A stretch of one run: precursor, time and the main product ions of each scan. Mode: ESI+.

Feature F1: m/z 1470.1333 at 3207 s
735.637 (100), 734.640 (81), 736.631 (23), 749.646 (16), 748.650 (13), 918.714 (7), 917.722 (4), 1410.242 (4), 750.749 (3), 1411.197 (2), 919.805 (2), 820.785 (1)

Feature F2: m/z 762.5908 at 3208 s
184.019 (100), 185.037 (24), 523.491 (8), 186.135 (7), 566.496 (4), 440.249 (3), 664.646 (3), 506.466 (3), 719.693 (3), 498.402 (2)

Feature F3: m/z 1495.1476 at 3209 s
760.625 (100), 734.617 (95), 761.606 (40), 735.638 (34), 774.625 (14), 748.618 (14), 943.656 (6), 917.678 (6), 749.635 (5), 1436.233 (5), 775.659 (5), 1435.169 (4), 944.738 (3), 918.735 (2), 819.746 (2), 762.590 (1), 845.763 (1)

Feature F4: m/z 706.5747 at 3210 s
266.283 (100), 561.791 (47), 583.644 (39), 184.055 (36), 582.554 (33), 267.231 (27), 560.555 (20), 421.315 (8), 688.714 (6)

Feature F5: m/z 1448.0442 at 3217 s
744.667 (100), 704.664 (51), 724.592 (21), 730.649 (18), 718.599 (13), 928.957 (9), 706.700 (8), 901.803 (7), 927.540 (6), 789.913 (5), 946.945 (5), 830.782 (4), 745.331 (3)

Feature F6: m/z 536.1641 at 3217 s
299.062 (100), 281.051 (86), 149.045 (68), 415.037 (35), 344.977 (32), 359.028 (16), 167.055 (15), 221.084 (14), 341.018 (12), 223.064 (11), 326.966 (9), 225.043 (7), 239.095 (6), 147.066 (6), 355.070 (3), 283.031 (2), 399.005 (1), 207.032 (1)

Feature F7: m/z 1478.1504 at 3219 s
718.601 (100), 760.592 (70), 744.557 (33), 734.589 (23), 774.603 (12), 943.728 (10), 732.668 (10), 1419.146 (6), 917.612 (4), 761.551 (4), 901.762 (4), 758.719 (4), 745.235 (3), 717.538 (3), 748.684 (3), 716.688 (2), 819.679 (2), 884.595 (2), 803.810 (2), 845.811 (1), 719.622 (1), 927.989 (1), 944.956 (1)

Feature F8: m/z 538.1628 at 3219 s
301.059 (100), 149.045 (98), 299.061 (81), 283.048 (78), 281.051 (71), 417.034 (58), 346.974 (38), 300.062 (36), 282.051 (30), 151.041 (26), 167.055 (20), 361.025 (19), 344.976 (15), 221.084 (14), 223.065 (14), 345.976 (14), 150.044 (13), 343.015 (11), 416.037 (9), 415.035 (9), 328.963 (8), 225.056 (8), 359.029 (8), 147.065 (7), 239.095 (6), 360.028 (6), 341.017 (5), 326.965 (5)

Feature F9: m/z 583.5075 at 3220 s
279.253 (100), 565.557 (55), 285.322 (39), 269.267 (37), 491.404 (20), 203.168 (14), 303.269 (13), 287.275 (10), 259.171 (10), 239.286 (10), 243.185 (9), 199.240 (9), 277.345 (8), 201.220 (8), 347.260 (8), 241.180 (8), 399.467 (8), 267.274 (8), 280.048 (8), 253.314 (8), 297.259 (8), 131.015 (8), 145.045 (7), 179.102 (7), 301.372 (7), 407.411 (7), 461.369 (7), 441.677 (7)

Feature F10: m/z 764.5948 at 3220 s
184.073 (100), 186.077 (48), 185.077 (44), 187.081 (10), 125.000 (3), 188.082 (2), 104.107 (1)

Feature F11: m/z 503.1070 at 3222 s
149.045 (100), 299.061 (62), 281.051 (50), 344.976 (43), 415.037 (26), 167.055 (19), 221.084 (17), 359.028 (13), 341.018 (12), 326.966 (11), 239.095 (9), 147.066 (8), 399.008 (2), 489.689 (1), 283.033 (1), 152.027 (1), 324.986 (1), 217.790 (1), 105.136 (1), 317.186 (1), 170.958 (1), 90.080 (1)

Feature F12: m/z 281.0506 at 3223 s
281.051 (100), 265.020 (20), 266.999 (5), 254.963 (1), 248.988 (1)

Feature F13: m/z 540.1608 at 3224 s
523.084 (100), 507.097 (35), 283.081 (10), 282.039 (4), 285.163 (4), 281.046 (3), 284.143 (2), 523.994 (2), 506.134 (1)

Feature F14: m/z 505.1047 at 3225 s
149.045 (100), 301.059 (33), 346.974 (32), 151.042 (29), 283.048 (29), 299.061 (28), 167.055 (18), 281.051 (18), 344.974 (15), 282.052 (13), 221.084 (13), 328.961 (11), 345.975 (11), 150.044 (10), 417.037 (10), 300.062 (10), 163.015 (9), 445.269 (7), 361.027 (7), 223.080 (6), 326.961 (6), 343.015 (5), 125.000 (5), 147.065 (4), 307.779 (4), 468.810 (3), 95.865 (3), 475.655 (3)

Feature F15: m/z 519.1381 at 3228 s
299.062 (100), 149.045 (93), 281.051 (77), 344.976 (37), 167.056 (17), 415.031 (16), 221.084 (16), 341.019 (12), 359.029 (11), 449.308 (7), 204.844 (6), 123.907 (6), 254.803 (6), 181.936 (5)

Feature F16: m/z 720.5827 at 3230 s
184.073 (100), 185.077 (24), 186.077 (10), 125.000 (3), 104.107 (1)

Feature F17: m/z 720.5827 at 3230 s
184.027 (100), 185.076 (23), 186.010 (13), 537.555 (2), 483.447 (1)

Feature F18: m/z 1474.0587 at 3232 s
744.768 (100), 730.673 (25), 853.907 (13), 704.720 (13), 706.672 (12), 705.557 (11), 707.747 (10), 746.182 (8), 913.880 (8), 768.538 (8), 885.711 (8), 751.471 (8), 720.689 (7), 714.711 (7), 728.883 (7), 732.765 (7), 889.674 (6), 731.701 (6), 770.620 (6), 759.772 (3), 1338.834 (2)

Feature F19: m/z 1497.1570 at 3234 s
735.601 (100), 762.526 (89), 763.536 (71), 761.621 (61), 736.682 (51), 737.682 (47), 734.766 (39), 760.789 (37), 749.682 (22), 918.842 (18), 947.003 (16), 944.750 (12), 1437.260 (11), 751.694 (10), 848.820 (9), 1210.212 (5), 750.695 (4), 748.772 (4), 1272.477 (3)

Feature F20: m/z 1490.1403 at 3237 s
760.543 (100), 730.647 (78), 761.669 (38), 731.704 (29), 744.624 (18), 774.729 (17), 745.694 (14), 943.719 (12), 1430.888 (9), 1431.493 (9), 746.647 (7), 925.832 (6), 772.710 (4), 944.743 (3), 718.903 (3), 929.645 (3), 719.616 (3), 775.827 (3), 706.635 (3), 834.274 (2), 845.803 (2), 729.623 (2), 732.653 (2), 770.944 (2), 802.362 (2), 955.789 (2), 914.090 (1), 889.976 (1)

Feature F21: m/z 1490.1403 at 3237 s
745.750 (100), 744.645 (85), 760.826 (65), 730.804 (35), 758.723 (32), 718.709 (24), 719.658 (23), 1430.376 (18), 785.580 (16), 759.890 (16), 771.600 (16), 927.789 (12), 729.834 (12), 798.822 (11), 732.717 (9), 903.009 (8), 848.767 (8), 774.804 (8), 734.147 (8), 504.480 (7), 1039.982 (7), 770.982 (7), 468.503 (5), 928.902 (5), 1433.251 (5), 769.635 (4), 1101.898 (3)

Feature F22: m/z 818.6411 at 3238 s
184.011 (100), 759.702 (56), 635.742 (19), 550.589 (19), 520.195 (10), 758.467 (5), 801.566 (5), 562.437 (3), 553.660 (3), 184.860 (2)

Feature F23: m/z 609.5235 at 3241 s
591.580 (100), 517.652 (57), 149.196 (42), 445.538 (38), 327.176 (37), 533.688 (34), 227.154 (33), 525.446 (31), 565.649 (25), 209.204 (21), 285.134 (18), 143.086 (17), 268.337 (17), 277.174 (15), 373.203 (14), 271.109 (12), 519.828 (12), 471.374 (10), 145.186 (8)

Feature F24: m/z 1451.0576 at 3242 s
706.873 (100), 760.728 (50), 927.750 (30), 721.524 (21), 761.847 (21), 1393.145 (17), 750.509 (16), 759.736 (14), 691.408 (13), 758.778 (12), 690.560 (12), 707.631 (10), 719.686 (10), 928.773 (9), 705.807 (9), 889.714 (9), 700.583 (8), 744.595 (6), 718.620 (3)

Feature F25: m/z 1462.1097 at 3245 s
744.625 (100), 718.577 (71), 732.567 (22), 758.651 (21), 770.737 (19), 692.543 (13), 901.702 (9), 1403.223 (8), 745.579 (8), 730.771 (7), 761.671 (7), 760.494 (5), 716.613 (5), 784.709 (4), 803.804 (4), 731.613 (3), 1422.069 (3), 903.299 (3), 941.636 (3), 868.648 (3), 842.637 (2), 742.716 (2), 691.665 (2), 743.674 (2), 927.487 (2), 694.549 (2), 953.555 (2), 829.514 (2)

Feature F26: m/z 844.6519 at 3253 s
785.607 (100), 183.916 (64), 505.433 (42), 480.349 (31), 723.619 (16), 430.477 (14), 504.401 (14), 478.391 (13), 835.484 (3)

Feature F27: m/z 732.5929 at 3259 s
609.641 (100), 608.610 (86), 184.083 (63), 587.603 (55), 607.637 (19), 267.286 (11), 586.619 (11), 610.453 (9), 307.374 (9), 710.176 (6), 215.178 (5), 383.362 (3)

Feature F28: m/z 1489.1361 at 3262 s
744.659 (100), 770.657 (84), 718.745 (47), 771.685 (36), 745.726 (23), 911.825 (20), 853.644 (20), 912.578 (19), 885.793 (18), 719.648 (17), 886.552 (17), 703.577 (16), 784.846 (16), 969.643 (14), 308.182 (12), 1204.681 (12), 733.626 (12), 786.857 (11), 901.644 (9), 821.717 (8), 1430.232 (7), 902.765 (6), 732.856 (6), 756.991 (5), 1255.947 (3), 804.654 (2), 1233.697 (2)

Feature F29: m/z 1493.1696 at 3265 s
760.595 (100), 734.613 (79), 733.660 (32), 706.580 (30), 707.712 (27), 732.587 (25), 761.656 (24), 786.619 (23), 774.668 (20), 787.622 (20), 748.688 (11), 788.701 (10), 708.619 (9), 1435.190 (8), 801.738 (7), 943.720 (7), 1434.288 (6), 944.667 (5), 800.606 (4), 775.824 (4), 917.771 (4), 721.694 (4), 762.622 (3), 720.633 (3), 747.621 (3), 969.827 (3), 746.862 (2), 970.716 (2)

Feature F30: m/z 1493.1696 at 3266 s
706.594 (100), 732.675 (87), 786.627 (84), 760.615 (52), 787.693 (36), 733.677 (31), 707.650 (31), 800.740 (27), 761.651 (25), 943.741 (15), 774.657 (14), 969.805 (13), 720.711 (12), 1434.186 (11), 1433.251 (10), 746.646 (10), 731.697 (10), 801.751 (7), 970.692 (6), 915.673 (6), 762.680 (5), 721.760 (5), 775.646 (5), 889.540 (4), 747.693 (3), 817.744 (3), 871.764 (3), 944.586 (3)

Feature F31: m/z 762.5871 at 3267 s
184.025 (100), 185.094 (32), 186.078 (15), 579.479 (3), 498.316 (2), 528.281 (1)

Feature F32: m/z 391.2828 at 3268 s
391.280 (100), 293.303 (93), 149.023 (29), 167.034 (2), 109.101 (1), 95.086 (1)

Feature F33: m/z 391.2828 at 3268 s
73.020 (100), 267.260 (92), 335.179 (90)

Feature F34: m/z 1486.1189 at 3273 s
768.451 (100), 744.642 (45), 718.593 (43), 786.864 (30), 1324.198 (26), 795.050 (20), 1297.793 (19), 782.666 (17), 725.690 (15), 925.701 (14), 1247.900 (12), 760.914 (12), 953.833 (12), 1231.092 (12), 827.807 (10), 716.761 (9), 795.669 (9), 1435.149 (7), 756.756 (6), 1265.929 (5), 1305.994 (5), 911.161 (5), 758.899 (5), 1000.885 (5), 959.857 (4), 927.456 (4), 618.190 (3), 646.216 (3)

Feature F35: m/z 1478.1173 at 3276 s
718.602 (100), 761.693 (89), 719.604 (86), 760.588 (81), 693.644 (59), 787.649 (52), 786.670 (43), 692.562 (40), 720.614 (31), 1420.208 (29), 762.719 (24), 734.822 (20), 744.633 (17), 944.736 (16), 774.746 (15), 694.814 (14), 788.706 (13), 775.671 (12), 733.709 (12), 746.696 (12), 732.586 (12), 745.625 (12), 801.697 (10), 970.759 (10), 800.766 (10), 748.682 (10), 1421.160 (9), 943.772 (9)

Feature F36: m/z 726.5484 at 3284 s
628.698 (100), 390.383 (74), 585.628 (48), 666.505 (45), 606.751 (30), 602.486 (21), 337.386 (21), 406.162 (18), 709.506 (17), 443.294 (14), 187.830 (8), 591.351 (5)

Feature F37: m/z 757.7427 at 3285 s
633.490 (100), 183.996 (80), 698.549 (41), 714.486 (29), 634.386 (20), 292.307 (19), 465.368 (14), 617.164 (13), 493.311 (10), 478.311 (8), 211.183 (8), 520.416 (8), 432.157 (7), 699.728 (7), 491.497 (6), 611.702 (6), 604.512 (6), 295.215 (6), 459.132 (6), 716.193 (5), 184.992 (4), 725.125 (3), 697.609 (3), 740.764 (3), 730.948 (3), 321.333 (3), 473.468 (2)

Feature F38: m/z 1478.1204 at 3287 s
718.640 (100), 760.605 (82), 692.614 (67), 786.616 (63), 732.733 (30), 744.733 (27), 774.675 (22), 733.855 (16), 800.706 (13), 734.794 (11), 1419.228 (11), 761.617 (10), 746.658 (10), 706.646 (9), 943.744 (9), 759.928 (8), 745.636 (8), 969.814 (6), 716.516 (6), 787.751 (5), 717.667 (5), 901.835 (5), 693.440 (4), 719.704 (4), 691.001 (3), 748.740 (3), 802.692 (2), 770.628 (2)

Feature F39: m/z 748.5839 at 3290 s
183.982 (100), 705.602 (33), 625.584 (27), 730.646 (5), 186.027 (5), 704.882 (4), 185.032 (4), 607.607 (3), 323.071 (3), 603.644 (3), 508.359 (2), 364.165 (2), 385.735 (2), 688.718 (2), 457.397 (2), 429.175 (1), 565.454 (1), 465.277 (1), 412.363 (1), 548.560 (1)

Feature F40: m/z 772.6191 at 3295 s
184.064 (100), 713.655 (21), 386.285 (21), 185.163 (21), 729.729 (19), 577.559 (12), 714.399 (11), 754.846 (9), 625.875 (5)

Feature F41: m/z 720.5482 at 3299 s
579.595 (100), 184.042 (28), 345.394 (19), 528.703 (12), 577.510 (11), 558.596 (10), 578.612 (9), 281.128 (8), 693.417 (8), 707.174 (7), 185.054 (7), 355.279 (5), 399.108 (5), 676.721 (5), 379.201 (4), 580.440 (3), 280.233 (3)

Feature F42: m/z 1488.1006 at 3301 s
603.534 (100), 184.073 (34), 1297.326 (14), 265.250 (11), 1263.889 (9), 1268.671 (7), 1336.977 (5), 1264.354 (5), 1184.056 (5), 1255.645 (5), 772.255 (4), 1477.818 (4), 1243.663 (4), 117.896 (4), 670.684 (4), 110.880 (4), 226.158 (4), 1268.920 (4), 440.285 (4), 1263.638 (4), 373.090 (4), 141.865 (4), 639.499 (3), 180.846 (3)

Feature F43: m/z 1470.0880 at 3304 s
603.541 (100), 744.555 (75), 726.521 (51), 966.905 (15), 364.261 (13), 363.263 (6), 585.553 (4), 390.368 (3), 745.380 (3), 604.584 (2), 578.594 (2), 750.580 (2), 486.353 (2), 708.483 (2), 719.691 (2), 966.209 (1), 727.423 (1), 993.025 (1), 718.564 (1)

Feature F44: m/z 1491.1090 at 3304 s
604.586 (100), 746.636 (76), 745.624 (67), 605.602 (62), 603.583 (53), 744.527 (44), 606.608 (33), 747.649 (26), 760.721 (23), 730.716 (20), 761.767 (15), 758.658 (12), 787.685 (11), 772.660 (11), 720.804 (11), 732.730 (11), 786.709 (11), 760.059 (8), 731.720 (8), 773.835 (7), 705.515 (6), 719.830 (6), 771.760 (5), 970.883 (5), 756.709 (5), 733.817 (4), 735.800 (4), 970.094 (4)

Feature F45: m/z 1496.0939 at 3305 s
734.625 (100), 735.617 (91), 760.621 (77), 761.648 (68), 733.612 (36), 762.816 (33), 604.621 (20), 732.689 (18), 751.615 (17), 749.456 (17), 775.680 (15), 736.737 (14), 750.684 (14), 752.545 (13), 745.454 (13), 748.127 (12), 918.628 (12), 744.670 (12), 603.621 (12), 944.783 (11), 605.616 (10), 1436.271 (10), 774.564 (10), 746.646 (9), 707.642 (9), 763.738 (8), 789.670 (7), 1437.236 (6)

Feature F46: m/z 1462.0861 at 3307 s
184.073 (100), 577.518 (27), 603.532 (26), 1297.625 (16), 1263.012 (8), 1268.840 (8), 1298.777 (6), 1262.486 (5), 93.066 (5), 567.951 (5), 604.499 (4), 605.517 (4), 1110.745 (4), 322.007 (4), 206.952 (4), 163.994 (4), 426.914 (4), 512.907 (4), 716.631 (4), 798.392 (4), 763.337 (4), 593.344 (4)

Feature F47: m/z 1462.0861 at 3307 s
744.618 (100), 603.664 (72), 577.650 (57), 718.758 (49), 732.773 (5), 742.769 (5), 770.150 (4), 901.720 (4), 758.757 (3), 783.619 (3), 782.652 (3), 1403.158 (3), 730.695 (2), 692.726 (2), 706.687 (2), 745.527 (2), 770.798 (2), 768.970 (2), 841.704 (2), 1363.399 (2), 772.196 (1), 830.117 (1), 965.879 (1), 953.916 (1)

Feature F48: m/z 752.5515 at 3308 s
365.306 (100), 611.587 (84), 364.225 (59), 734.614 (59), 366.244 (46), 394.376 (42), 393.310 (39), 392.319 (31), 389.294 (28), 388.259 (23), 654.538 (17), 733.719 (16), 693.622 (16), 390.474 (14), 387.231 (10), 391.378 (10), 359.119 (9), 361.322 (4), 708.579 (4), 360.408 (4), 653.531 (3), 627.605 (3), 586.212 (2), 266.318 (2), 362.211 (2), 357.293 (2), 600.445 (2), 421.409 (2)

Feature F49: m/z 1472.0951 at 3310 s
604.585 (100), 605.664 (73), 745.595 (70), 746.709 (67), 603.577 (62), 727.651 (42), 744.624 (38), 726.721 (27), 728.596 (25), 969.023 (24), 364.419 (20), 1411.928 (15), 771.724 (14), 1305.877 (13), 709.548 (13), 968.053 (12), 768.707 (11), 606.285 (10), 1263.329 (9), 365.260 (8), 780.298 (7), 952.707 (7), 726.047 (6), 1181.011 (5), 1396.995 (4), 671.101 (4), 815.684 (2)

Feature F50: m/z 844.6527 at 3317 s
785.663 (100), 184.041 (77), 659.787 (55), 703.693 (39), 690.447 (26), 746.662 (21), 757.603 (21), 826.943 (20), 361.365 (19), 527.444 (16), 657.471 (12), 658.802 (12), 617.270 (11), 478.471 (11), 504.485 (10), 578.535 (10), 808.986 (9), 784.764 (6), 786.811 (6), 661.315 (5), 309.342 (3), 675.737 (3)

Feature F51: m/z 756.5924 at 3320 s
184.005 (100), 633.610 (20), 713.490 (9), 632.636 (9), 658.688 (8), 631.754 (7), 184.956 (6), 293.091 (6), 635.035 (5), 502.314 (5), 506.343 (3), 338.000 (3), 286.118 (2)

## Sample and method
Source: Homo sapiens
Acquired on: LTQ Orbitrap Velos
Time: 36 h
Method: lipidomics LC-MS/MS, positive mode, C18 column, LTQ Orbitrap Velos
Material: cultured lung cells, lipid extract
Treatment: mock infection
Strain: Calu-3
Extract: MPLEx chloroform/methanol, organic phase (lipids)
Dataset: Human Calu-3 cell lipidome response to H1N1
